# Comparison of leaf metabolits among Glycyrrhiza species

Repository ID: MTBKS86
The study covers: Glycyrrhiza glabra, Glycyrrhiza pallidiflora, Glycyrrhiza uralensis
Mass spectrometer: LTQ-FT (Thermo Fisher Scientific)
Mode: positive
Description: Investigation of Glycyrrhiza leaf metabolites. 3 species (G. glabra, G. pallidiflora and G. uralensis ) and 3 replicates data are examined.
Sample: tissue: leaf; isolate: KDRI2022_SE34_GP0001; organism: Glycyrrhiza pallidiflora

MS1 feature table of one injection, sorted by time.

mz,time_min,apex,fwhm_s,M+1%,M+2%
810.417,0.63,2.3e4,14,95,-
810.413,5.01,5.3e4,11,93,-
610.260,5.05,1.9e4,13,-,-
280.988,5.08,7.0e4,11,-,-
296.971,5.11,1.0e5,9,-,-
208.036,5.11,5.4e4,13,-,-
280.996,5.11,4.0e4,7,-,-
265.014,5.11,3.5e4,13,-,-
309.998,5.11,2.2e4,10,-,-
208.038,5.15,4.7e4,17,-,-
265.011,5.15,4.5e4,13,-,-
282.991,5.15,3.9e4,11,-,-
267.008,5.15,2.2e4,7,-,-
213.015,5.17,3.8e4,13,-,-
213.017,5.19,2.4e4,13,-,-
247.494,5.22,2.0e4,10,-,-
235.180,5.26,2.4e4,31,-,-
376.038,5.29,6.2e4,17,29,107
235.177,5.33,2.5e4,6,-,-
244.024,5.39,2.9e4,5,-,-
1101.696,5.39,2.8e4,5,-,-
378.035,5.41,8.6e4,8,14,-
235.181,5.41,5.5e4,13,-,-
308.001,5.41,3.9e4,11,-,-
376.038,5.44,9.9e4,11,-,-
309.998,5.44,3.4e4,11,-,-
376.029,5.44,2.6e4,12,-,-
235.177,5.44,2.4e4,11,-,-
810.416,5.44,2.1e4,25,130,-
680.225,5.46,3.0e4,6,-,-
380.765,5.49,2.9e4,6,-,-
287.162,5.52,6.9e4,12,14,-
296.804,5.52,3.7e4,9,-,-
1139.653,5.54,7.2e4,15,60,30
548.688,5.54,4.0e4,6,-,-
632.650,5.54,3.9e4,8,-,-
464.727,5.54,3.4e4,6,-,-
410.986,5.54,3.4e4,8,-,-
716.611,5.54,3.2e4,8,-,-
634.648,5.54,2.6e4,8,-,-
718.610,5.54,2.1e4,8,-,-
287.156,5.54,2.0e4,14,-,-
376.807,5.57,3.6e4,6,-,-
578.909,5.57,2.8e4,8,-,-
494.947,5.57,2.8e4,8,-,-
662.870,5.57,2.4e4,9,-,-
585.941,5.59,3.2e4,7,-,-
800.576,5.59,2.3e4,10,-,-
273.136,5.59,2.1e4,15,-,-
206.885,5.62,8.0e4,18,-,-
206.883,5.62,4.1e4,9,-,-
612.717,5.62,2.0e4,10,-,-
501.980,5.62,2.0e4,7,-,-
880.524,5.62,1.9e4,9,-,-
878.578,5.64,9.3e4,10,27,81
526.758,5.64,3.8e4,12,-,-
668.674,5.64,3.8e4,7,-,-
584.713,5.64,3.5e4,9,-,-
610.719,5.64,3.5e4,12,-,-
442.796,5.64,3.3e4,12,-,-
778.642,5.64,3.2e4,13,-,-
882.575,5.64,3.0e4,7,-,-
794.575,5.64,2.6e4,12,-,-
796.573,5.64,2.5e4,10,-,-
712.619,5.64,2.5e4,10,-,-
862.605,5.64,2.4e4,9,-,-
837.596,5.64,2.4e4,10,-,-
753.635,5.64,2.3e4,10,-,-
528.756,5.64,2.2e4,10,-,-
798.613,5.64,2.0e4,10,-,-
712.641,5.64,2.0e4,12,-,-
964.539,5.67,6.7e4,10,-,-
1046.501,5.67,5.5e4,9,-,-
1048.499,5.67,4.9e4,10,-,-
962.540,5.67,4.5e4,10,-,-
710.621,5.67,3.9e4,10,-,-
542.712,5.67,3.9e4,10,-,-
626.667,5.67,3.6e4,10,-,-
694.681,5.67,3.5e4,15,-,-
669.673,5.67,3.5e4,9,65,-
714.651,5.67,3.5e4,9,-,-
710.642,5.67,3.2e4,9,-,-
794.602,5.67,3.1e4,10,-,-
585.711,5.67,2.8e4,9,-,-
544.710,5.67,2.6e4,10,-,-
628.665,5.67,2.5e4,9,58,-
922.556,5.67,2.4e4,7,-,-
1130.461,5.67,2.3e4,7,-,-
752.636,5.67,2.3e4,6,-,-
1132.461,5.67,2.3e4,9,-,-
878.527,5.67,2.2e4,10,-,-
970.504,5.67,2.1e4,6,-,-
290.841,5.69,8.9e4,13,-,-
374.799,5.69,6.6e4,12,-,-
206.883,5.69,5.4e4,13,-,-
290.845,5.69,4.7e4,12,-,-
458.756,5.69,4.7e4,10,-,-
374.805,5.69,4.4e4,13,-,-
290.850,5.69,4.3e4,12,-,-
292.840,5.69,3.9e4,12,-,-
630.689,5.69,3.4e4,12,-,-
546.728,5.69,3.2e4,10,-,-
208.884,5.69,3.1e4,13,-,-
464.736,5.69,3.0e4,6,-,-
1054.461,5.69,2.8e4,12,-,-
878.560,5.69,2.7e4,6,-,-
796.600,5.69,2.5e4,10,-,-
358.835,5.69,2.4e4,13,-,-
460.754,5.69,2.1e4,13,-,-
376.807,5.71,7.4e4,9,-,-
292.843,5.71,2.3e4,13,-,-
588.856,5.71,2.2e4,6,-,-
700.626,5.74,1.0e5,6,-,-
532.703,5.74,1.0e5,6,-,-
534.701,5.74,9.9e4,6,-,-
618.662,5.74,8.8e4,6,-,-
702.624,5.74,8.4e4,6,-,-
366.778,5.74,4.8e4,6,-,-
524.671,5.76,6.9e4,8,-,-
235.181,5.87,3.1e4,12,-,-
308.000,5.87,2.4e4,7,-,-
543.133,5.96,4.3e4,10,-,-
666.246,6.00,4.7e4,10,32,-
381.079,6.03,3.0e4,12,-,-
652.230,6.07,7.0e4,13,-,-
518.208,6.07,4.3e4,9,-,-
814.284,6.07,3.3e4,9,-,-
549.214,6.07,2.4e4,6,-,-
504.156,6.07,2.1e4,9,-,-
351.115,6.07,2.0e4,14,-,-
564.192,6.10,1.0e5,11,31,-
504.175,6.10,6.9e4,9,40,79
490.161,6.10,3.8e4,9,-,-
455.102,6.10,2.9e4,11,-,-
492.193,6.10,2.5e4,12,-,-
439.129,6.10,2.5e4,12,-,-
490.185,6.10,2.4e4,9,-,-
462.180,6.10,1.9e4,20,-,-
395.095,6.14,6.7e4,14,-,-
810.416,6.14,3.9e4,30,-,-
374.165,6.14,3.2e4,7,-,-
389.166,6.18,8.4e4,7,-,-
408.139,6.18,5.4e4,12,-,-
324.115,6.18,4.6e4,12,-,-
593.215,6.18,3.0e4,12,-,-
1189.436,6.18,2.8e4,10,-,-
353.084,6.22,3.0e4,7,-,-
533.194,6.26,9.8e4,12,-,-
462.182,6.26,7.5e4,9,11,-
555.176,6.26,3.6e4,10,-,-
491.167,6.26,2.1e4,7,-,-
543.133,6.30,9.4e4,9,-,-
365.105,6.30,7.5e4,7,-,-
681.201,6.30,6.5e4,7,-,-
381.077,6.30,4.7e4,15,-,-
308.001,6.30,3.5e4,21,-,-
1031.329,6.30,3.3e4,11,38,-
522.185,6.30,2.4e4,18,-,-
527.140,6.30,2.3e4,9,-,-
527.151,6.30,2.2e4,9,-,-
519.160,6.34,1.0e5,9,-,-
325.112,6.34,5.6e4,16,-,-
861.278,6.34,4.3e4,6,-,-
864.321,6.34,2.4e4,11,-,-
685.241,6.37,7.5e4,12,19,-
343.123,6.37,4.5e4,9,-,-
381.070,6.37,3.7e4,17,-,-
488.198,6.37,3.4e4,9,-,-
704.214,6.37,2.7e4,12,-,-
309.998,6.37,2.7e4,20,-,-
365.110,6.37,2.5e4,12,-,-
382.083,6.37,2.3e4,20,-,-
1391.453,6.37,2.3e4,11,-,-
476.198,6.37,2.2e4,12,-,-
503.209,6.37,2.1e4,6,-,-
1049.339,6.41,6.6e4,13,-,-
702.254,6.41,5.7e4,13,21,-
723.196,6.41,4.6e4,13,-,-
1386.497,6.41,4.5e4,10,51,-
360.154,6.41,4.5e4,16,-,-
325.106,6.41,4.2e4,8,-,-
264.066,6.41,3.7e4,10,26,-
707.210,6.41,3.4e4,15,-,-
505.177,6.41,3.2e4,8,-,-
1044.355,6.41,2.9e4,11,-,-
1044.313,6.41,2.7e4,10,45,-
523.187,6.41,2.3e4,8,-,-
593.192,6.41,2.1e4,16,-,-
351.125,6.41,1.9e4,13,-,-
360.147,6.44,7.2e4,16,-,-
702.235,6.44,7.0e4,16,21,-
365.096,6.44,4.4e4,16,-,-
343.124,6.44,3.8e4,15,-,-
264.069,6.48,6.1e4,14,13,-
246.061,6.48,6.0e4,9,-,-
533.155,6.48,2.6e4,19,-,-
606.188,6.50,8.0e4,12,22,-
302.145,6.50,7.2e4,7,-,-
644.261,6.50,3.7e4,9,-,-
627.234,6.50,3.1e4,7,-,-
458.173,6.50,2.8e4,7,-,-
264.074,6.50,2.6e4,16,-,-
948.305,6.50,2.6e4,7,-,-
315.129,6.53,9.1e4,7,-,-
378.035,6.53,8.0e4,43,20,-
965.332,6.53,5.3e4,12,40,-
649.216,6.53,4.5e4,10,-,-
337.110,6.53,4.4e4,5,-,-
547.235,6.53,4.0e4,8,-,-
657.245,6.53,4.0e4,7,-,-
578.193,6.53,3.8e4,8,-,-
527.136,6.53,3.5e4,12,-,-
599.239,6.53,3.3e4,7,-,-
970.287,6.53,3.1e4,10,-,-
307.100,6.53,3.1e4,12,-,-
309.998,6.53,2.7e4,16,-,-
623.189,6.53,2.5e4,10,-,-
332.155,6.56,8.1e4,10,-,-
264.067,6.56,7.7e4,14,10,-
286.053,6.56,4.2e4,7,-,-
674.272,6.56,3.1e4,8,-,-
891.235,6.56,2.8e4,9,-,-
629.250,6.56,2.6e4,7,-,-
377.042,6.56,1.9e4,36,-,-
315.129,6.59,8.5e4,7,-,-
381.080,6.59,7.7e4,11,-,-
679.227,6.59,3.9e4,12,-,-
600.175,6.59,3.9e4,10,-,-
644.144,6.59,3.5e4,14,29,-
302.027,6.59,2.7e4,8,-,-
628.143,6.59,2.5e4,12,-,-
549.118,6.62,5.3e4,9,-,-
222.097,6.62,2.7e4,5,-,-
544.162,6.62,2.2e4,15,-,-
587.229,6.62,2.0e4,10,-,-
445.193,6.65,6.4e4,8,-,-
672.256,6.65,4.2e4,16,-,-
598.159,6.65,3.2e4,10,-,-
593.204,6.65,2.1e4,5,-,-
330.140,6.68,5.9e4,11,-,-
677.212,6.68,4.0e4,11,-,-
335.094,6.68,2.6e4,8,-,-
510.107,6.68,2.3e4,10,-,-
571.235,6.71,5.6e4,10,-,-
439.106,6.71,3.3e4,10,-,-
593.217,6.71,3.0e4,10,-,-
588.261,6.71,2.5e4,8,-,-
288.069,6.75,4.9e4,15,-,-
504.193,6.75,3.0e4,15,-,-
351.126,6.75,2.7e4,12,-,-
242.087,6.78,1.0e5,18,10,-
247.043,6.78,9.5e4,15,-,-
810.416,6.78,8.9e4,21,-,-
263.017,6.78,7.6e4,12,-,-
580.155,6.78,5.8e4,10,-,-
471.081,6.78,4.3e4,10,-,-
247.038,6.78,3.8e4,17,-,-
242.083,6.78,2.9e4,17,-,-
638.214,6.78,2.4e4,10,-,-
487.070,6.78,2.3e4,10,-,-
379.039,6.78,2.3e4,12,-,-
242.085,6.78,2.1e4,17,-,-
746.329,6.78,2.1e4,15,-,-
238.038,6.81,4.6e4,8,-,-
384.150,6.81,3.9e4,7,-,-
337.161,6.81,3.8e4,6,-,-
461.098,6.81,3.6e4,6,-,-
349.071,6.81,3.2e4,9,-,-
247.041,6.81,3.0e4,14,-,-
238.034,6.81,2.3e4,8,-,-
316.160,6.84,7.5e4,7,-,-
321.115,6.84,6.6e4,7,34,-
235.181,6.84,6.0e4,15,-,-
454.108,6.84,3.1e4,7,-,-
627.174,6.84,2.5e4,9,-,-
233.059,6.87,5.6e4,9,-,-
337.090,6.87,5.3e4,16,-,-
459.102,6.87,4.9e4,9,-,-
536.165,6.87,4.3e4,9,-,-
457.103,6.87,4.1e4,9,-,-
233.062,6.87,3.7e4,7,-,-
740.247,6.87,3.5e4,7,-,-
443.124,6.87,3.4e4,7,-,-
622.219,6.87,3.4e4,9,24,-
342.081,6.87,2.7e4,7,-,-
658.276,6.87,2.3e4,10,-,-
531.190,6.90,6.5e4,7,-,-
299.134,6.90,6.4e4,13,15,-
614.287,6.90,4.5e4,7,-,-
321.109,6.90,4.0e4,12,-,-
619.217,6.90,2.4e4,12,-,-
346.171,6.93,5.0e4,18,-,-
316.153,6.93,4.6e4,14,-,-
351.126,6.93,3.6e4,7,-,-
627.271,6.93,3.5e4,7,-,-
649.253,6.93,3.4e4,7,-,-
633.222,6.93,2.6e4,8,-,-
619.232,6.93,2.1e4,12,-,-
629.190,6.98,1.0e5,5,-,-
645.188,7.02,5.0e4,8,-,-
662.185,7.02,4.7e4,9,-,-
344.155,7.02,4.5e4,7,-,-
664.117,7.02,4.4e4,8,-,-
368.155,7.02,3.5e4,11,-,-
984.305,7.02,2.6e4,14,-,-
667.228,7.02,2.3e4,9,-,-
667.140,7.02,2.1e4,11,-,-
228.136,7.04,7.1e4,5,-,-
638.251,7.04,6.9e4,5,-,-
256.138,7.04,6.1e4,5,-,-
537.239,7.04,6.0e4,5,-,-
507.229,7.04,5.5e4,5,-,-
286.150,7.04,4.9e4,7,-,-
666.246,7.04,4.3e4,5,-,-
349.110,7.04,4.2e4,8,-,-
340.121,7.04,4.2e4,10,-,-
671.201,7.04,3.9e4,8,-,-
416.213,7.04,3.8e4,5,-,-
261.094,7.04,3.7e4,4,-,-
339.092,7.04,3.5e4,4,-,-
332.131,7.04,3.2e4,4,-,-
291.105,7.04,3.1e4,7,-,-
625.256,7.04,2.7e4,8,-,-
249.072,7.04,2.7e4,5,-,-
613.159,7.04,2.4e4,10,-,-
627.176,7.06,7.0e4,7,-,-
356.119,7.06,6.1e4,8,-,-
344.155,7.06,5.9e4,7,-,-
561.203,7.06,5.3e4,5,-,-
782.257,7.06,4.7e4,8,39,-
578.229,7.06,2.9e4,5,-,-
683.144,7.06,2.6e4,11,-,-
314.145,7.06,2.5e4,9,-,-
589.231,7.06,2.4e4,7,-,-
361.053,7.06,2.4e4,7,-,-
485.148,7.06,1.9e4,11,-,-
583.185,7.08,9.5e4,8,-,-
256.139,7.08,8.6e4,4,-,-
308.091,7.08,5.9e4,5,-,-
477.218,7.08,5.7e4,4,-,-
380.032,7.08,4.8e4,64,-,-
256.135,7.08,3.0e4,10,-,-
559.221,7.08,2.9e4,8,-,-
261.090,7.08,2.4e4,8,-,-
353.108,7.11,3.4e4,4,-,-
641.191,7.11,2.5e4,10,-,-
370.135,7.11,2.0e4,8,-,-
380.032,7.20,4.5e4,7,-,-
377.042,7.20,3.4e4,38,-,-
465.122,7.22,2.6e4,10,-,-
379.039,7.22,2.3e4,16,-,-
222.061,7.25,4.4e4,9,-,-
227.016,7.25,3.1e4,9,-,-
308.001,7.32,4.9e4,19,13,-
235.181,7.37,8.1e4,6,17,-
380.032,7.37,5.4e4,14,23,13
376.029,7.37,4.2e4,160,22,83
664.230,7.37,3.5e4,27,-,-
286.140,7.37,2.9e4,7,-,-
669.185,7.37,2.7e4,23,27,-
235.181,7.41,8.9e4,34,13,-
249.206,7.41,1.9e4,36,-,-
235.177,7.44,4.3e4,30,-,-
377.042,7.46,3.8e4,11,-,-
1123.679,7.48,4.8e4,49,73,-
671.201,7.48,3.7e4,26,-,-
704.225,7.48,3.0e4,37,37,-
709.180,7.48,3.0e4,29,25,-
286.140,7.48,2.8e4,22,-,-
666.245,7.48,2.4e4,36,-,-
1118.723,7.48,2.2e4,156,-,-
810.373,7.48,2.0e4,159,-,-
235.181,7.58,7.7e4,6,-,-
309.998,7.58,4.5e4,91,-,-
308.002,7.61,3.7e4,7,-,-
380.032,7.63,4.8e4,6,-,-
407.043,7.68,4.8e4,7,-,-
379.039,7.70,2.4e4,22,-,-
308.021,7.73,2.3e4,9,-,-
235.181,7.75,7.5e4,12,-,-
429.025,7.75,4.1e4,29,-,-
637.018,7.75,2.6e4,51,-,-
286.141,7.75,2.0e4,10,-,-
308.001,7.77,5.2e4,51,-,-
380.032,7.77,4.5e4,13,-,-
807.064,7.80,5.4e4,32,25,-
235.178,7.80,3.8e4,44,-,-
215.016,7.80,3.6e4,39,-,-
829.045,7.80,3.0e4,39,24,-
210.061,7.80,2.6e4,45,-,-
615.011,7.80,2.2e4,41,17,-
256.043,7.82,2.8e4,36,-,-
404.035,7.82,2.0e4,10,32,-
308.021,7.85,3.3e4,23,-,-
621.053,7.85,2.8e4,33,-,-
423.008,7.89,2.1e4,13,-,-
404.035,7.92,2.1e4,10,-,-
235.181,7.97,7.9e4,16,-,-
380.032,7.97,5.2e4,20,22,-
625.276,7.97,2.2e4,159,-,-
